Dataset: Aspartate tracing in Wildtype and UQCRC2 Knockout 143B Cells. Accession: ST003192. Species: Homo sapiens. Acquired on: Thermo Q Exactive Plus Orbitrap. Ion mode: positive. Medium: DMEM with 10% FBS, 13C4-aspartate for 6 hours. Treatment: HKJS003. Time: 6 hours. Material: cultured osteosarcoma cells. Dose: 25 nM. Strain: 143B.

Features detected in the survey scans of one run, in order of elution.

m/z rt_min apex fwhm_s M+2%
242.175 3.42 3.9e4 15 -
214.159 3.42 3.6e4 26 -
210.112 3.42 3.3e4 19 -
104.037 3.42 3.1e4 15 -
151.112 3.42 2.9e4 16 -
199.170 3.42 2.7e4 10 -
616.460 3.42 2.7e4 16 -
256.263 3.45 7.3e4 107 -
521.326 3.45 3.6e4 10 -
223.096 3.45 3.3e4 9 -
192.175 3.45 2.8e4 28 -
109.065 3.47 4.5e4 35 -
176.037 3.52 6.9e4 22 -
332.185 3.52 3.4e4 29 -
212.033 3.52 3.3e4 28 -
213.112 3.54 3.7e4 16 -
304.299 3.54 3.4e4 31 -
123.117 3.54 3.3e4 19 -
134.081 3.57 6.6e4 17 -
193.095 3.57 4.2e4 7 -
304.190 3.57 4.0e4 10 -
244.154 3.57 3.7e4 22 -
165.139 3.57 2.7e4 12 -
230.248 3.59 5.7e4 57 -
102.055 3.59 5.6e4 70 -
132.065 3.59 3.3e4 29 -
177.127 3.59 3.1e4 10 -
135.117 3.59 2.6e4 16 -
170.165 3.62 1.3e5 7 -
352.182 3.62 1.1e5 10 -
203.121 3.62 8.6e4 13 -
192.138 3.62 7.3e4 170 -
215.150 3.62 7.2e4 10 -
225.138 3.62 5.1e4 36 -
202.122 3.62 4.9e4 55 -
199.176 3.62 3.4e4 16 -
176.093 3.62 3.2e4 23 -
192.102 3.64 3.1e4 16 -
384.221 3.64 2.8e4 25 -
74.095 3.67 4.5e4 73 -
204.138 3.67 4.3e4 93 -
206.117 3.67 3.7e4 38 -
170.073 3.69 1.1e5 9 -
488.394 3.69 5.3e4 154 -
284.961 3.69 3.9e4 38 -
139.086 3.69 3.4e4 25 -
173.156 3.69 3.2e4 20 -
135.063 3.71 8.2e4 17 -
170.070 3.71 4.6e4 9 -
89.073 3.71 4.0e4 26 -
141.983 3.71 3.7e4 26 -
113.071 3.74 7.2e4 234 -
200.164 3.74 6.2e4 57 -
106.065 3.74 5.8e4 20 -
228.268 3.74 5.1e4 58 -
352.305 3.74 4.6e4 87 -
156.981 3.74 4.2e4 22 -
90.055 3.74 4.1e4 16 -
166.097 3.74 3.0e4 7 -
121.040 3.76 2.0e5 17 -
191.164 3.76 7.6e4 162 -
444.404 3.76 5.0e4 13 -
195.081 3.76 4.6e4 13 -
141.102 3.76 4.4e4 58 -
178.159 3.76 4.0e4 16 -
327.201 3.76 3.8e4 20 -
196.077 3.79 1.3e5 17 -
229.154 3.79 7.8e4 34 -
274.055 3.79 4.5e4 15 -
137.071 3.79 4.1e4 87 -
199.096 3.79 3.9e4 10 -
104.037 3.79 3.2e4 20 -
122.081 3.79 3.0e4 10 -
157.988 3.81 5.4e4 108 -
199.170 3.81 3.8e4 12 -
249.184 3.81 3.4e4 17 -
273.070 3.84 4.2e4 13 -
214.180 3.84 4.2e4 57 -
126.066 3.84 3.9e4 63 -
308.279 3.84 3.9e4 47 -
358.233 3.84 3.9e4 28 -
134.071 3.84 3.4e4 17 -
76.076 3.84 2.7e4 16 -
804.486 3.86 3.4e4 17 -
144.927 3.86 3.3e4 31 -
125.082 3.86 3.1e4 28 -
101.071 3.86 3.1e4 10 -
283.190 3.86 2.6e4 9 -
212.081 3.88 4.3e4 82 -
151.061 3.88 4.3e4 16 -
242.175 3.88 3.5e4 20 -
122.071 3.88 3.0e4 9 -
168.065 3.91 1.8e5 17 -
212.104 3.91 8.4e4 71 -
286.958 3.91 3.6e4 29 -
137.025 3.91 3.3e4 19 -
216.123 3.91 3.2e4 23 -
192.102 3.91 2.8e4 13 -
165.091 3.91 2.7e4 18 -
251.185 3.93 4.2e4 31 -
382.041 3.96 2.2e5 4 -
209.107 3.96 4.3e4 16 -
173.081 3.96 3.8e4 22 -
278.247 3.96 3.6e4 13 -
255.195 3.96 2.8e4 20 -
198.106 3.98 4.0e4 9 -
338.341 3.98 3.6e4 29 -
76.076 3.98 3.4e4 13 -
135.117 3.98 2.9e4 9 -
219.174 3.98 2.9e4 15 -
185.082 4.01 4.0e4 32 -
214.159 4.01 3.5e4 16 -
127.112 4.01 2.8e4 18 -
129.066 4.03 3.8e4 42 -
199.177 4.03 3.6e4 15 -
160.116 4.03 2.4e4 12 -
201.098 4.05 6.7e4 18 -
223.169 4.05 4.1e4 42 -
195.138 4.05 3.1e4 36 -
121.028 4.05 3.0e4 10 -
166.975 4.08 3.5e4 9 -
95.049 4.08 3.1e4 12 -
98.060 4.08 3.0e4 33 -
521.326 4.08 2.8e4 10 -
147.080 4.08 2.8e4 25 -
174.149 4.08 2.7e4 15 -
285.180 4.08 2.6e4 9 -
183.070 4.08 2.3e4 20 -
88.079 4.10 5.3e4 15 -
760.461 4.10 2.9e4 18 -
128.953 4.13 6.9e4 61 -
212.081 4.13 4.3e4 15 -
224.111 4.13 4.0e4 16 -
132.065 4.13 3.8e4 13 -
197.128 4.13 3.6e4 17 -
684.201 4.13 3.1e4 23 -
213.138 4.15 1.5e5 7 -
101.108 4.15 1.1e5 12 -
277.199 4.15 8.4e4 280 -
231.149 4.15 4.8e4 19 -
212.033 4.15 4.8e4 29 -
206.154 4.15 4.5e4 60 -
230.173 4.15 4.0e4 9 -
136.076 4.15 3.7e4 64 -
267.173 4.15 3.5e4 16 -
327.201 4.15 3.4e4 15 -
177.091 4.15 3.3e4 9 -
202.122 4.15 3.2e4 23 -
223.096 4.15 2.9e4 17 -
191.085 4.18 4.2e4 9 -
165.102 4.18 3.3e4 10 -
274.139 4.18 3.2e4 12 -
201.123 4.18 3.0e4 12 -
156.981 4.18 3.0e4 12 -
207.138 4.18 2.6e4 7 -
335.105 4.20 9.2e4 28 -
193.095 4.20 4.4e4 41 -
159.157 4.20 4.3e4 79 -
281.164 4.20 3.5e4 13 -
125.038 4.20 3.1e4 10 -
197.117 4.20 3.0e4 20 -
171.185 4.22 3.4e4 48 -
93.070 4.22 3.0e4 25 -
125.096 4.22 2.6e4 16 -
73.029 4.25 3.9e4 28 -
244.097 4.27 6.2e4 19 -
104.037 4.27 4.4e4 10 -
151.112 4.27 2.9e4 26 -
200.128 4.27 2.9e4 10 -
203.103 4.30 5.0e4 26 -
109.065 4.30 4.6e4 39 -
112.051 4.30 3.7e4 10 -
332.331 4.30 3.6e4 10 -
234.185 4.32 5.9e4 211 -
127.074 4.32 4.2e4 54 -
227.127 4.32 3.6e4 47 -
139.086 4.32 2.8e4 26 -
304.175 4.35 4.7e4 39 -
182.117 4.35 4.4e4 143 -
198.112 4.35 4.0e4 58 -
121.101 4.35 3.8e4 83 -
127.112 4.35 2.9e4 10 -
132.081 4.35 2.9e4 9 -
304.190 4.37 3.8e4 45 -
148.076 4.37 3.4e4 58 -
120.102 4.39 1.0e5 167 -
367.062 4.39 5.9e4 13 -
284.294 4.39 5.1e4 103 -
239.981 4.42 2.1e5 22 -
192.985 4.42 2.1e5 23 -
194.983 4.42 1.1e5 20 -
298.948 4.42 1.0e5 13 -
220.087 4.42 9.6e4 12 -
241.979 4.42 8.7e4 22 -
369.149 4.42 6.6e4 30 -
300.944 4.42 6.0e4 12 -
203.121 4.42 5.8e4 16 -
226.125 4.42 5.2e4 17 -
319.222 4.42 4.8e4 22 -
298.095 4.42 4.8e4 20 -
